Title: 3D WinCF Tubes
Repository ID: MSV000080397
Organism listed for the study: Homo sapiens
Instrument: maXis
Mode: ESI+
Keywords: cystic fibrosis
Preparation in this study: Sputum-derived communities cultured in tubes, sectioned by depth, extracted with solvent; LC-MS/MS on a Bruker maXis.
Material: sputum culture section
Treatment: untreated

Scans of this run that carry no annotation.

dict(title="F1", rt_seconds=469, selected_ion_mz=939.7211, peaks=[(343.221, 100), (344.221, 32), (366.137, 26), (186.080, 18), (390.238, 18), (641.463, 16), (656.362, 16), (237.162, 16), (531.272, 15), (117.993, 15), (178.107, 15), (184.075, 15), (643.571, 15), (808.583, 15), (138.097, 14), (936.657, 14), (244.153, 14), (338.274, 13), (782.539, 13), (494.166, 13), (445.266, 12), (814.568, 12)])

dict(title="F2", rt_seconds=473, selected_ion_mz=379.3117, peaks=[(379.309, 100), (182.084, 12), (184.072, 11), (168.979, 10), (183.084, 10), (239.055, 10), (196.098, 10), (344.239, 10), (252.094, 9), (377.248, 9), (264.272, 9), (303.186, 9), (124.998, 9), (216.925, 9), (224.160, 9), (265.169, 9), (337.213, 9), (109.100, 8), (339.226, 8), (265.269, 8), (107.046, 8), (344.290, 8)])

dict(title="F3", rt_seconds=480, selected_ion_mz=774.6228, peaks=[(184.072, 100), (185.077, 12), (104.103, 11), (603.549, 11), (313.272, 9), (385.274, 8), (631.565, 8), (758.573, 8), (262.228, 7), (604.530, 7), (163.139, 7), (629.544, 7), (632.562, 7), (411.281, 6), (85.114, 6), (478.387, 6), (148.093, 6), (631.441, 6), (112.109, 6), (124.989, 6), (369.325, 6), (147.014, 6)])

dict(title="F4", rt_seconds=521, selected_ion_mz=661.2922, peaks=[(659.284, 100), (184.070, 19), (339.290, 12), (401.697, 11), (185.075, 9), (341.301, 9), (333.258, 8), (646.605, 8), (338.004, 8), (587.437, 7), (659.393, 7), (216.053, 7), (280.148, 7), (502.495, 7), (283.278, 7), (439.200, 7), (659.546, 7), (97.095, 7), (146.055, 7), (241.047, 7), (312.271, 7), (387.180, 7)])

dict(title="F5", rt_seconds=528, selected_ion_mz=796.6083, peaks=[(184.071, 100), (195.004, 18), (737.474, 18), (146.978, 16), (185.076, 15), (602.600, 14), (162.951, 14), (793.581, 13), (86.093, 12), (739.486, 12), (613.512, 11), (659.600, 10), (336.158, 10), (723.486, 9), (199.166, 9), (142.022, 9), (168.063, 9), (393.268, 9), (403.085, 9), (613.543, 9), (736.434, 9), (186.077, 8)])

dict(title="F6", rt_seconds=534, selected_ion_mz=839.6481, peaks=[(184.070, 100), (782.568, 16), (146.977, 14), (783.562, 11), (185.070, 11), (579.532, 10), (655.619, 10), (577.516, 10), (777.602, 10), (98.985, 9), (578.515, 9), (263.201, 9), (836.600, 8), (837.677, 8), (779.611, 7), (249.145, 7), (147.112, 7), (837.528, 7), (644.635, 7), (655.570, 7), (724.512, 7), (658.595, 6)])

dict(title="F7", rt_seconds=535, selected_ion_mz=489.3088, peaks=[(489.311, 100), (363.165, 14), (478.585, 10), (451.327, 9), (166.087, 9), (200.070, 9), (124.075, 9), (359.127, 9), (370.330, 9), (295.164, 8), (201.047, 8), (126.076, 8), (199.048, 8), (486.489, 8), (105.068, 7), (129.087, 7), (171.107, 7), (307.099, 7), (330.253, 7), (453.360, 7), (371.202, 7), (195.091, 7)])

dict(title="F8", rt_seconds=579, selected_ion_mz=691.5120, peaks=[(691.512, 100), (184.072, 52), (689.490, 26), (353.226, 10), (549.491, 8), (409.253, 7), (177.193, 6), (339.291, 6), (185.069, 6), (293.203, 6), (97.099, 6), (219.215, 6), (265.256, 6), (550.383, 6), (104.105, 5), (212.138, 5), (135.112, 5), (296.244, 5), (395.269, 5), (81.062, 5), (95.018, 5), (175.025, 5)])

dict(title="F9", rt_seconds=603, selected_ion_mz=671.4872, peaks=[(671.485, 100), (311.260, 24), (669.475, 21), (339.292, 18), (669.415, 15), (375.251, 14), (227.126, 12), (561.384, 12), (66.018, 12), (217.195, 11), (177.094, 11), (669.538, 11), (119.080, 11), (543.360, 11), (389.239, 11), (149.130, 10), (252.259, 10), (362.257, 10), (650.515, 10), (340.297, 10), (494.353, 10), (107.120, 9)])

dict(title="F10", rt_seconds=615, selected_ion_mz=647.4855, peaks=[(647.482, 100), (184.070, 87), (264.266, 58), (335.217, 35), (163.144, 17), (548.631, 15), (265.269, 14), (153.123, 14), (303.185, 14), (467.328, 13), (283.284, 13), (191.141, 13), (462.344, 13), (159.121, 12), (629.453, 12), (276.150, 12), (279.223, 12), (231.115, 12), (287.260, 12), (313.271, 12), (95.082, 11), (315.184, 11)])

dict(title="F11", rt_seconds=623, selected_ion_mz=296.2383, peaks=[(296.238, 100), (100.019, 21), (112.020, 20), (126.038, 16), (251.123, 14), (118.060, 13), (105.046, 12), (135.112, 12), (180.081, 12), (254.149, 11), (200.121, 11), (196.125, 10), (227.092, 10), (213.109, 10), (107.085, 10), (193.108, 10), (279.121, 9), (201.126, 9), (236.101, 9), (124.084, 8), (223.123, 8), (226.129, 8)])

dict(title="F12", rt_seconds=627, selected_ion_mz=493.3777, peaks=[(405.325, 100), (433.320, 56), (406.328, 36), (434.324, 32), (451.333, 28), (309.107, 12), (493.381, 11), (407.339, 9), (452.330, 9), (435.334, 7), (195.088, 6), (324.352, 6), (182.085, 6), (454.329, 6), (309.144, 5), (451.399, 5), (229.188, 5), (310.109, 5), (366.188, 5), (86.094, 5), (182.909, 5), (212.115, 5)])

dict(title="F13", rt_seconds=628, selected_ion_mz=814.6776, peaks=[(184.071, 100), (264.267, 19), (616.598, 15), (634.613, 7), (185.076, 7), (617.608, 7), (811.609, 6), (282.276, 5), (635.610, 5), (265.272, 5), (146.979, 5), (604.603, 4), (380.378, 4), (796.663, 4), (810.611, 4), (80.951, 4), (177.112, 4), (195.080, 4), (165.115, 3), (370.370, 3), (252.268, 3), (368.386, 3)])

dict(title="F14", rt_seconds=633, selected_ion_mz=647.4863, peaks=[(647.485, 100), (264.266, 22), (645.468, 16), (314.279, 13), (313.273, 12), (335.218, 10), (262.257, 9), (333.208, 8), (337.236, 7), (85.101, 7), (184.073, 7), (237.215, 6), (285.226, 6), (150.191, 6), (644.599, 6), (391.246, 6), (109.100, 6), (535.410, 6), (539.212, 6), (608.143, 5), (603.431, 5), (125.136, 5)])

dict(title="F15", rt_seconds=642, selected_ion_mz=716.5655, peaks=[(264.267, 100), (575.505, 54), (518.499, 49), (577.514, 49), (265.272, 35), (536.503, 34), (184.071, 30), (252.266, 26), (282.274, 25), (698.561, 23), (578.524, 23), (135.112, 23), (506.492, 19), (519.498, 18), (713.630, 18), (148.985, 17), (284.293, 16), (94.069, 16), (248.240, 16), (713.586, 16), (520.498, 15), (257.246, 15)])

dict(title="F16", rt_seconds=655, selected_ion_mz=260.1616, peaks=[(175.060, 100), (147.067, 38), (260.162, 34), (106.061, 27), (218.124, 22), (118.060, 21), (188.071, 20), (177.068, 17), (120.023, 14), (201.110, 13), (189.078, 13), (146.092, 13), (146.061, 13), (186.052, 12), (162.057, 12), (184.094, 11), (137.055, 11), (161.071, 11), (104.046, 11), (122.055, 11), (204.092, 11), (124.018, 10)])

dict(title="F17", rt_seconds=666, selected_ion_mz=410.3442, peaks=[(410.343, 100), (324.272, 23), (156.135, 16), (105.081, 15), (157.125, 15), (284.130, 15), (266.057, 14), (408.179, 14), (113.130, 14), (293.140, 13), (206.091, 13), (264.167, 13), (207.137, 13), (99.017, 12), (326.275, 12), (166.159, 12), (100.018, 11), (368.379, 11), (180.170, 11), (325.274, 11), (139.085, 10), (251.051, 10)])

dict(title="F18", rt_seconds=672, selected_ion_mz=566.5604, peaks=[(264.268, 100), (282.278, 92), (310.313, 29), (299.307, 23), (311.313, 22), (283.278, 19), (265.275, 17), (327.335, 15), (81.065, 13), (250.195, 12), (281.292, 12), (236.239, 11), (95.080, 11), (309.327, 11), (105.955, 10), (199.144, 10), (564.617, 10), (531.523, 10), (252.267, 10), (292.300, 10), (294.325, 10), (115.942, 10)])

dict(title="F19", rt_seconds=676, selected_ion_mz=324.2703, peaks=[(324.270, 100), (99.010, 19), (112.016, 12), (121.071, 10), (94.059, 8), (126.031, 7), (112.037, 7), (227.107, 7), (49.915, 7), (94.929, 6), (169.214, 6), (306.180, 6), (212.121, 5), (128.052, 5), (221.173, 5), (113.022, 5), (200.225, 5), (121.086, 5), (172.037, 5), (280.298, 4), (230.985, 4), (168.083, 4)])

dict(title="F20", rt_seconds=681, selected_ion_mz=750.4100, peaks=[(709.384, 100), (711.383, 58), (710.387, 50), (712.389, 10), (184.074, 9), (615.523, 5), (750.401, 5), (709.462, 4), (185.076, 4), (609.518, 4), (713.394, 4), (708.376, 3), (747.482, 3), (694.349, 3), (699.586, 3), (439.376, 3), (606.680, 3), (389.302, 3), (545.361, 3), (708.982, 3), (203.128, 3), (709.233, 3)])

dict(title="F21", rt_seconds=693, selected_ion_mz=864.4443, peaks=[(864.440, 100), (725.546, 19), (430.250, 18), (429.251, 17), (629.474, 15), (184.029, 15), (107.963, 14), (667.492, 14), (101.968, 13), (120.087, 12), (173.134, 12), (737.490, 12), (124.086, 11), (844.582, 11), (428.258, 11), (262.077, 11), (809.573, 11), (265.136, 11), (273.188, 11), (554.991, 10), (862.796, 10), (798.555, 10)])

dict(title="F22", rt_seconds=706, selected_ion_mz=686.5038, peaks=[(101.068, 100), (631.492, 31), (207.071, 20), (549.487, 20), (684.586, 18), (89.028, 18), (195.000, 18), (686.512, 17), (310.177, 17), (207.853, 17), (474.312, 16), (199.069, 16), (531.394, 16), (523.478, 15), (169.158, 14), (265.276, 14), (401.018, 14), (233.027, 14), (353.265, 14), (396.853, 14), (534.391, 14), (360.029, 13)])

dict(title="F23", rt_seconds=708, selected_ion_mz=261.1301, peaks=[(175.061, 100), (146.056, 22), (176.064, 18), (147.066, 17), (186.069, 14), (242.139, 14), (209.112, 13), (116.052, 12), (174.061, 12), (177.072, 12), (176.121, 12), (123.041, 11), (150.127, 11), (147.086, 11), (232.090, 11), (204.112, 11), (163.075, 10), (83.112, 10), (134.072, 10), (188.065, 10), (216.162, 10), (132.063, 10)])

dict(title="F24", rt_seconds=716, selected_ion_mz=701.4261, peaks=[(645.367, 100), (184.070, 56), (646.364, 43), (647.376, 23), (281.263, 13), (645.430, 11), (339.286, 11), (203.127, 11), (246.182, 11), (355.073, 10), (631.491, 10), (189.156, 10), (227.173, 10), (632.488, 10), (481.246, 10), (647.469, 10), (157.119, 9), (208.135, 9), (416.322, 9), (605.543, 9), (644.766, 9), (186.079, 9)])

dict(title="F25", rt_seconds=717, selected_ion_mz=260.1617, peaks=[(175.058, 100), (260.161, 48), (188.066, 24), (147.062, 23), (176.062, 18), (111.086, 14), (174.060, 14), (110.095, 14), (162.116, 13), (189.069, 13), (202.125, 12), (104.046, 12), (105.062, 11), (163.052, 11), (204.154, 11), (242.144, 11), (146.061, 10), (203.093, 9), (242.175, 9), (160.063, 8), (105.078, 8), (107.038, 8)])

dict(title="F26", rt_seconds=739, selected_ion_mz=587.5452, peaks=[(587.544, 100), (585.539, 25), (163.131, 15), (584.606, 15), (327.697, 13), (428.250, 12), (573.315, 12), (130.157, 12), (198.863, 12), (585.620, 12), (416.992, 12), (161.050, 11), (302.988, 11), (547.449, 11), (230.035, 11), (549.330, 11), (310.274, 11), (77.039, 10), (213.008, 10), (381.192, 10), (402.953, 10), (190.016, 10)])

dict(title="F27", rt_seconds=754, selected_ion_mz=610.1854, peaks=[(355.069, 100), (239.094, 63), (221.084, 42), (299.061, 37), (147.065, 29), (418.992, 29), (266.999, 29), (285.010, 27), (356.070, 25), (149.042, 22), (286.004, 21), (400.987, 21), (167.054, 21), (415.036, 17), (222.077, 17), (281.050, 17), (300.063, 15), (223.086, 14), (207.031, 14), (371.098, 14), (310.018, 13), (151.118, 13)])

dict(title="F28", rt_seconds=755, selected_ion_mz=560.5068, peaks=[(560.502, 100), (557.498, 22), (292.256, 19), (104.006, 18), (336.312, 18), (295.100, 17), (369.108, 17), (147.009, 17), (233.033, 16), (176.126, 16), (460.505, 16), (284.304, 15), (336.272, 15), (250.164, 15), (432.177, 15), (451.063, 15), (190.011, 14), (347.308, 13), (359.215, 13), (315.193, 13), (516.316, 13), (551.295, 13)])

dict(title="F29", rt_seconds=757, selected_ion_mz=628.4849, peaks=[(560.495, 100), (561.510, 31), (562.510, 21), (80.972, 12), (314.267, 12), (221.084, 11), (120.988, 10), (561.590, 10), (245.220, 10), (233.020, 9), (560.583, 9), (308.012, 8), (361.016, 8), (134.099, 8), (125.133, 8), (456.978, 8), (571.374, 8), (303.053, 8), (426.126, 8), (527.499, 7), (625.390, 7), (175.138, 7)])

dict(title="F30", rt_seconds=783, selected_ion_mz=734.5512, peaks=[(184.070, 100), (597.482, 24), (164.004, 22), (617.512, 21), (120.963, 20), (695.466, 17), (185.072, 17), (663.440, 16), (109.100, 14), (618.515, 14), (575.526, 14), (399.950, 13), (123.116, 12), (591.519, 12), (590.487, 12), (465.376, 11), (439.005, 11), (575.489, 10), (696.437, 10), (590.559, 10), (669.080, 10), (209.115, 10)])

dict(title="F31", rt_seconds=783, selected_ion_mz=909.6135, peaks=[(247.163, 100), (124.083, 30), (850.666, 27), (685.443, 19), (907.692, 19), (247.190, 19), (242.299, 18), (189.107, 18), (782.572, 17), (206.139, 16), (226.961, 14), (248.027, 14), (628.537, 14), (59.944, 14), (244.141, 13), (248.166, 13), (305.977, 13), (840.523, 13), (97.099, 12), (174.996, 12), (333.214, 12), (541.466, 12)])
